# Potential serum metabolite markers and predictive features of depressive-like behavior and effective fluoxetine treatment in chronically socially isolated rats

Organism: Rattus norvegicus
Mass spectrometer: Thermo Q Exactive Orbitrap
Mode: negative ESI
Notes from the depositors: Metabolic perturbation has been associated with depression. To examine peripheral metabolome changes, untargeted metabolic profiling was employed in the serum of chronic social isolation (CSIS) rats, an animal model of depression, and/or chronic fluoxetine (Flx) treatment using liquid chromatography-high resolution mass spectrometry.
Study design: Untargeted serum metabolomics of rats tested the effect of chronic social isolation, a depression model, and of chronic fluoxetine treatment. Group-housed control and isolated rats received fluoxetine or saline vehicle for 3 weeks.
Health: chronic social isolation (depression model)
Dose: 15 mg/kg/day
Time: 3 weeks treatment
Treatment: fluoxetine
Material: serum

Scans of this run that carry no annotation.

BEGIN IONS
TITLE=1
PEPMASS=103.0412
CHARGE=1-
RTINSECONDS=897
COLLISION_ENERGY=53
59.014 100
103.041 69
73.030 54
57.034 44
87.926 26
END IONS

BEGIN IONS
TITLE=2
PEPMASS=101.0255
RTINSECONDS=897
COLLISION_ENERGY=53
73.030 100
59.014 76
91.976 42
78.940 35
82.977 35
72.895 33
END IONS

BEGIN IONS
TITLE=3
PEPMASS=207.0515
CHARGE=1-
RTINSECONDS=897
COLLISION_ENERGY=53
88.247 100
114.487 95
64.348 91
101.786 90
74.645 83
73.433 78
END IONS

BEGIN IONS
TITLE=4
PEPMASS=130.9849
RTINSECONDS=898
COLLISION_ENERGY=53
102.990 100
74.994 69
85.066 52
60.231 35
123.769 35
72.433 33
69.574 29
53.258 28
50.111 24
51.477 22
END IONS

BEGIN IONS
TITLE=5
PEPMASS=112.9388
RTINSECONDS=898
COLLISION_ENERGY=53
68.996 100
112.939 43
79.958 31
77.107 8
END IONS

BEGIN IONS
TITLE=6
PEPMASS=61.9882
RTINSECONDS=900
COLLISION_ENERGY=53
61.988 100
END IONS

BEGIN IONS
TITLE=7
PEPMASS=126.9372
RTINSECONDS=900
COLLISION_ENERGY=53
82.947 100
77.549 41
93.020 39
95.725 36
69.291 34
64.652 34
60.480 33
63.072 30
62.212 30
END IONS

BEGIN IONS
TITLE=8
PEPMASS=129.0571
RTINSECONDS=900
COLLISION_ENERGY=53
84.944 100
91.052 49
51.651 43
END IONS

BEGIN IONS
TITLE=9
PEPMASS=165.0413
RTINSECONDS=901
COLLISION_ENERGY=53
109.896 100
134.937 98
87.120 74
83.984 73
END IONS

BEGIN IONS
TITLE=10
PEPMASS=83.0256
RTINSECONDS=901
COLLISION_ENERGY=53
83.026 100
74.112 46
52.990 39
END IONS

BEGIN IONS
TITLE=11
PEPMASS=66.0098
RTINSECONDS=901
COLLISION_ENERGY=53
66.010 100
57.808 8
53.496 6
59.701 6
60.595 6
56.542 6
54.600 6
END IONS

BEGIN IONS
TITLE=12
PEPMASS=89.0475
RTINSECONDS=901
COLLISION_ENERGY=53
71.014 100
87.009 87
END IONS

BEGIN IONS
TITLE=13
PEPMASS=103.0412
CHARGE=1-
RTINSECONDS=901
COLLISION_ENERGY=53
101.207 100
60.326 97
59.014 96
60.026 91
98.231 86
END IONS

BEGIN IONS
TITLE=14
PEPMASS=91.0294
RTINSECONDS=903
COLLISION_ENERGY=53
91.030 100
70.978 35
70.932 29
END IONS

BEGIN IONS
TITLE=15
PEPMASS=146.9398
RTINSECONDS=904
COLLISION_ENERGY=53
61.988 100
89.025 4
102.950 4
51.047 2
END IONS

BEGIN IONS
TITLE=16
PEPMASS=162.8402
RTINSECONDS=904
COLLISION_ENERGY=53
162.840 100
124.628 37
128.230 37
117.282 36
132.523 35
69.536 35
59.636 29
88.218 28
52.312 28
69.156 28
57.200 27
END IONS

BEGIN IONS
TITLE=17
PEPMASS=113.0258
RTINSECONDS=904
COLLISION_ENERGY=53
68.996 100
79.958 22
96.992 9
END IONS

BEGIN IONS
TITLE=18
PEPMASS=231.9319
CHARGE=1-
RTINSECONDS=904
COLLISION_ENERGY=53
179.721 100
213.575 95
203.626 93
91.974 93
70.865 89
88.645 83
104.547 82
83.877 79
END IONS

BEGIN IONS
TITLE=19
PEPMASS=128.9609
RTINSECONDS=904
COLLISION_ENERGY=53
84.944 100
100.959 91
105.667 88
100.482 87
85.007 78
112.356 77
106.176 72
55.142 63
END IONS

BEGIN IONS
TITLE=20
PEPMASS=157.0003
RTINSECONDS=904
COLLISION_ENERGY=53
89.025 100
129.005 29
146.135 15
74.951 14
END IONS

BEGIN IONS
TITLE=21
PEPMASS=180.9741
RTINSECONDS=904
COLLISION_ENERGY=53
91.974 100
105.762 76
121.179 75
94.459 72
83.904 72
61.395 70
64.350 69
56.902 63
52.886 58
END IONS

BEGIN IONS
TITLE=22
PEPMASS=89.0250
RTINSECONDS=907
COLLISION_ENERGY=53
89.025 100
71.014 3
87.010 2
END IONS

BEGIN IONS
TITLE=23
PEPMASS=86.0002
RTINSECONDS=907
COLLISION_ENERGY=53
86.000 100
67.852 23
68.422 23
74.741 21
57.812 20
67.570 20
66.607 19
57.283 18
54.339 17
53.216 15
END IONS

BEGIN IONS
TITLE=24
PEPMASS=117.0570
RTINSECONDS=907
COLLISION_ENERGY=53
99.927 100
59.014 63
73.030 58
91.975 56
117.057 50
99.103 43
71.050 41
76.044 33
92.988 32
END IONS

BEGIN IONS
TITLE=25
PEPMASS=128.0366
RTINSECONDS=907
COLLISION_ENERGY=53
128.036 100
72.184 52
122.462 46
85.299 46
78.870 43
50.449 41
50.507 40
END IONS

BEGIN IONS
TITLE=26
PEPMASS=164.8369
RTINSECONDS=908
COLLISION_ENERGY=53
153.328 100
78.450 85
138.233 82
59.372 73
85.507 73
52.159 71
61.806 68
63.864 66
63.826 65
END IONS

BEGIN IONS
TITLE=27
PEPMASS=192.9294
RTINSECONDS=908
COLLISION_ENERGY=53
98.083 100
176.964 94
88.075 91
68.102 83
74.958 83
END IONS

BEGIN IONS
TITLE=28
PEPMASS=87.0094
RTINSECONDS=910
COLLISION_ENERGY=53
87.009 100
56.703 26
76.769 25
70.531 24
54.930 23
59.390 22
53.495 22
52.697 19
END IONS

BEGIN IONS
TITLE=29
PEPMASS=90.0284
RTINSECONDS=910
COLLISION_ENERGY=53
90.029 100
78.854 5
68.232 5
52.239 5
53.919 5
56.667 4
65.562 4
75.198 4
51.546 4
END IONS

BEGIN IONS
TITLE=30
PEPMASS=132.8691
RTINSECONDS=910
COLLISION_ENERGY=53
132.869 100
86.973 10
112.163 9
55.598 9
55.748 9
76.992 9
55.433 8
68.170 8
END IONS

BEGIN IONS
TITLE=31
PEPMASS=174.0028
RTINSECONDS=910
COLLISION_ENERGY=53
61.988 100
93.149 5
115.569 4
62.682 4
51.310 4
58.889 4
58.135 3
END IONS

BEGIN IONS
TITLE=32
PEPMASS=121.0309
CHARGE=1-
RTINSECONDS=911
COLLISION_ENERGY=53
61.988 100
94.031 88
69.937 63
61.824 63
53.811 60
END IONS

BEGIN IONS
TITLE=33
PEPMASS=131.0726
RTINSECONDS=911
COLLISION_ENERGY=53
102.990 100
74.994 62
131.072 43
85.066 37
91.974 26
104.939 22
73.883 19
END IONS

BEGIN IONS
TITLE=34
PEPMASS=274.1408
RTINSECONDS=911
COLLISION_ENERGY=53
145.100 100
274.141 99
91.976 82
184.112 61
133.839 60
104.097 58
END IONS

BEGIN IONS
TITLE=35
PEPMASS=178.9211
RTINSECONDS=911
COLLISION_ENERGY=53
120.060 100
91.975 90
104.534 84
95.455 80
80.249 78
51.490 70
END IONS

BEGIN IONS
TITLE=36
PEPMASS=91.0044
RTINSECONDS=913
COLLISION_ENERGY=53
66.959 100
89.401 92
73.750 90
58.256 84
57.971 82
END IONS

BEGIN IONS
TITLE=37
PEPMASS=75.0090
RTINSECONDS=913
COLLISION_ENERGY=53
75.009 100
68.534 8
END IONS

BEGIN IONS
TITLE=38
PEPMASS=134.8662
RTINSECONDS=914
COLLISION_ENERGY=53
134.867 100
73.350 10
75.009 10
102.267 9
123.657 8
63.981 8
106.549 8
END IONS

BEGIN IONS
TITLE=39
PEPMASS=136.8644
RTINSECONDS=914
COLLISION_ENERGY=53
136.864 100
93.036 99
125.478 22
END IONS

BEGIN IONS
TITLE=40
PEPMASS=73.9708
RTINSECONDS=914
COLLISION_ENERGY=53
73.971 100
51.230 82
69.857 75
END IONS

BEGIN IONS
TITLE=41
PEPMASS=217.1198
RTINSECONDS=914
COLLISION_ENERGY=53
145.100 100
217.121 81
95.766 61
62.550 50
62.515 49
END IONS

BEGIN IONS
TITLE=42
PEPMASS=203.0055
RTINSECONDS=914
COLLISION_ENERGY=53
129.006 100
157.001 89
161.810 53
70.062 52
91.977 51
120.066 49
END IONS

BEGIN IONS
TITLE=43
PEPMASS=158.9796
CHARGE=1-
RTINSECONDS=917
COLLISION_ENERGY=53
102.990 100
130.985 96
91.975 4
115.975 4
108.100 3
END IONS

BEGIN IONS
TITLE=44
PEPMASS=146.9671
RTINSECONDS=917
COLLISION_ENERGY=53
61.988 100
89.025 7
87.926 7
91.973 5
73.950 5
END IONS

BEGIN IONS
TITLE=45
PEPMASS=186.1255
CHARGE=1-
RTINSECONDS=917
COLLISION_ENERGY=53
186.126 100
119.019 7
162.979 6
104.860 5
77.006 5
53.989 5
END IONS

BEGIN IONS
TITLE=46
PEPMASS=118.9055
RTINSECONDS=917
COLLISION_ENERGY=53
61.947 100
95.900 93
79.074 82
57.033 71
END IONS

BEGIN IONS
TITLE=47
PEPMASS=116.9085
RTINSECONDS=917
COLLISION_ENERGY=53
99.927 100
71.050 58
91.975 39
73.029 34
END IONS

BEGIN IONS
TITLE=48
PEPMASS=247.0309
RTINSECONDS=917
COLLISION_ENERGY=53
77.011 100
64.952 83
124.021 71
80.889 44
50.980 42
END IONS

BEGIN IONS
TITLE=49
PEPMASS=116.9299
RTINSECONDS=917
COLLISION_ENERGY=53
99.927 100
116.930 81
71.050 52
73.030 39
END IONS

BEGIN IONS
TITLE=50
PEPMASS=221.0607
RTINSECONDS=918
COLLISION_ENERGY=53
197.081 100
149.699 90
142.176 89
107.763 83
80.198 78
END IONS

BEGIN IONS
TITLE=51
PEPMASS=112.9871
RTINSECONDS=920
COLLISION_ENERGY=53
68.996 100
91.214 7
56.608 7
53.965 7
54.461 7
60.265 6
64.679 6
63.498 6
63.683 6
END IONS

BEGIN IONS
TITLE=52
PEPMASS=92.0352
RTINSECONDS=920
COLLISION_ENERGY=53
92.035 100
63.536 6
72.914 5
57.342 5
END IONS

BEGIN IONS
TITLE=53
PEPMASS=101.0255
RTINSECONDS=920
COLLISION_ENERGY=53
59.014 100
73.030 76
101.025 71
54.454 48
55.368 45
62.843 45
END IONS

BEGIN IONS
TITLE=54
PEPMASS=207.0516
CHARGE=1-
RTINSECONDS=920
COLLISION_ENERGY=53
166.172 100
63.053 89
57.063 88
64.944 79
END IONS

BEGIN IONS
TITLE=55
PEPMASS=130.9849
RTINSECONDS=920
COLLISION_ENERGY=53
102.990 100
74.994 44
99.301 28
69.189 22
50.085 22
66.446 21
END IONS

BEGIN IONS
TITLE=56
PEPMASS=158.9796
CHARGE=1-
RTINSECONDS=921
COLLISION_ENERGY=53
104.988 100
132.982 70
59.014 54
73.030 41
112.076 34
END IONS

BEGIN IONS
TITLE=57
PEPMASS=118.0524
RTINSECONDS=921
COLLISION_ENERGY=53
74.025 100
78.264 43
77.354 42
77.578 42
57.430 37
95.721 37
51.398 36
55.476 33
END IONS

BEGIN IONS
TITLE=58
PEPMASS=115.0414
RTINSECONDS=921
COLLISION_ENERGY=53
101.440 100
67.011 82
81.930 78
77.727 75
50.953 73
53.121 73
END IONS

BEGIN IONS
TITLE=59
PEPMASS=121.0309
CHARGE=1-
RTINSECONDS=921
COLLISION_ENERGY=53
121.031 100
53.013 15
END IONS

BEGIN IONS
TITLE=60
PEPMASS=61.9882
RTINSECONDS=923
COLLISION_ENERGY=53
61.988 100
END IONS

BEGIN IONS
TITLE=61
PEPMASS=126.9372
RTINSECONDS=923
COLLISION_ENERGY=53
82.947 100
109.488 52
74.762 50
57.431 47
56.367 46
56.256 42
54.672 40
END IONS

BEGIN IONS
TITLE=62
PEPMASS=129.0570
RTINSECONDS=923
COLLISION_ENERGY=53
84.944 100
78.241 69
64.342 69
END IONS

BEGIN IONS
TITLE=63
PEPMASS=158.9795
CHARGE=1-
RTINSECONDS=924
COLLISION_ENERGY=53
103.991 100
131.986 89
146.229 32
138.594 31
75.578 30
97.488 30
END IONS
